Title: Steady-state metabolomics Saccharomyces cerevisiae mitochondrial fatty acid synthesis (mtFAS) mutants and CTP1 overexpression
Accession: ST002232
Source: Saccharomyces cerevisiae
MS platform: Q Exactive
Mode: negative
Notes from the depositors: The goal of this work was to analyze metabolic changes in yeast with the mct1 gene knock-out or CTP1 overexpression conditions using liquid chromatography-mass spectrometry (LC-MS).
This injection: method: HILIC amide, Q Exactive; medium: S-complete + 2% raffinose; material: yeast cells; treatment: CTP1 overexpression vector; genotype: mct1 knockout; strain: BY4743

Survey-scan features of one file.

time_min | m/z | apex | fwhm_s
17.25 | 134.895 | 1.8e6 | 3
17.26 | 78.959 | 2.1e6 | 2
17.28 | 75.009 | 3.4e6 | 3
17.34 | 78.959 | 4.2e6 | 2
17.34 | 96.970 | 5.0e6 | 14
17.34 | 116.929 | 4.3e6 | 4
17.35 | 338.989 | 1.8e6 | 16
17.39 | 75.009 | 2.9e6 | 1
17.40 | 78.959 | 4.6e6 | 11
17.40 | 96.960 | 2.0e6 | 27
17.46 | 133.015 | 1.3e6 | 17
17.49 | 75.009 | 3.1e6 | 1
17.51 | 194.906 | 8.3e6 | 13
17.51 | 272.883 | 1.8e6 | 13
17.51 | 195.906 | 1.3e6 | 13
17.57 | 75.009 | 3.1e6 | 1
17.61 | 96.970 | 4.9e6 | 4
17.62 | 75.009 | 3.1e6 | 4
17.62 | 134.048 | 1.7e6 | 12
17.68 | 272.883 | 1.8e6 | 7
17.69 | 194.906 | 7.8e6 | 4
17.69 | 78.959 | 2.9e6 | 1
17.70 | 134.895 | 2.0e6 | 2
17.71 | 96.970 | 4.8e6 | 4
17.72 | 78.959 | 2.7e6 | 1
17.74 | 78.959 | 4.8e6 | 6
17.75 | 194.906 | 6.9e6 | 2
17.75 | 134.895 | 2.0e6 | 1
17.75 | 272.883 | 1.6e6 | 2
17.80 | 134.048 | 1.6e6 | 10
17.81 | 78.959 | 2.5e6 | 1
17.82 | 75.009 | 3.6e6 | 2
17.82 | 98.025 | 1.4e6 | 8
17.83 | 78.959 | 4.1e6 | 1
17.89 | 111.009 | 6.3e6 | 3
17.89 | 116.929 | 5.0e6 | 3
17.89 | 96.970 | 4.8e6 | 4
17.89 | 78.959 | 4.5e6 | 3
17.89 | 134.895 | 2.7e6 | 2
17.89 | 272.883 | 2.6e6 | 2
17.89 | 195.906 | 1.6e6 | 2
17.89 | 122.025 | 1.4e6 | 36
17.95 | 78.959 | 3.2e6 | 1
17.97 | 134.048 | 1.5e6 | 8
17.98 | 78.959 | 4.3e6 | 3
18.03 | 78.959 | 3.6e6 | 1
18.06 | 96.970 | 4.8e6 | 7
18.08 | 96.970 | 5.1e6 | 7
18.10 | 78.959 | 3.1e6 | 1
18.11 | 134.048 | 1.6e6 | 15
18.17 | 122.025 | 1.3e6 | 4
18.22 | 75.009 | 3.2e6 | 8
18.24 | 133.015 | 1.2e6 | 12
18.24 | 75.009 | 2.8e6 | 1
18.25 | 116.929 | 5.4e6 | 5
18.25 | 111.009 | 5.2e6 | 5
18.25 | 96.970 | 4.5e6 | 11
18.25 | 78.959 | 4.2e6 | 3
18.25 | 272.883 | 3.5e6 | 3
18.25 | 195.906 | 2.3e6 | 3
18.26 | 134.895 | 3.0e6 | 3
18.26 | 134.048 | 1.5e6 | 5
18.26 | 122.025 | 1.3e6 | 26
18.27 | 75.009 | 2.4e6 | 1
18.31 | 78.959 | 3.0e6 | 1
18.32 | 78.959 | 3.5e6 | 3
18.32 | 96.960 | 1.5e6 | 39
18.33 | 272.883 | 3.6e6 | 2
18.33 | 134.895 | 2.2e6 | 2
18.35 | 75.009 | 2.4e6 | 1
18.44 | 96.970 | 4.1e6 | 7
18.48 | 75.009 | 2.9e6 | 7
18.49 | 134.048 | 1.4e6 | 13
18.50 | 75.009 | 1.4e6 | 1
18.53 | 96.970 | 3.5e6 | 3
18.55 | 96.970 | 3.9e6 | 3
18.62 | 96.970 | 3.1e6 | 2
18.65 | 96.970 | 3.2e6 | 1
18.66 | 96.970 | 3.1e6 | 1
18.68 | 96.970 | 3.0e6 | 7
18.83 | 96.970 | 2.6e6 | 5
18.87 | 96.970 | 2.3e6 | 1
18.90 | 96.970 | 2.2e6 | 4
18.98 | 96.970 | 2.1e6 | 12
19.00 | 78.959 | 1.7e6 | 1
19.01 | 78.959 | 1.8e6 | 10
19.19 | 96.970 | 1.8e6 | 11
19.22 | 78.959 | 1.6e6 | 4
19.30 | 78.959 | 1.5e6 | 5
19.32 | 75.009 | 1.3e6 | 4
19.48 | 78.959 | 1.4e6 | 6
19.50 | 75.009 | 1.3e6 | 1
19.52 | 78.959 | 1.2e6 | 4
19.56 | 78.959 | 1.3e6 | 3
19.61 | 75.009 | 1.5e6 | 2
19.63 | 78.959 | 1.3e6 | 3
19.70 | 75.009 | 1.4e6 | 7
19.74 | 75.009 | 1.5e6 | 1
19.76 | 75.009 | 1.4e6 | 2
19.80 | 75.009 | 1.3e6 | 6
19.94 | 75.009 | 1.4e6 | 5
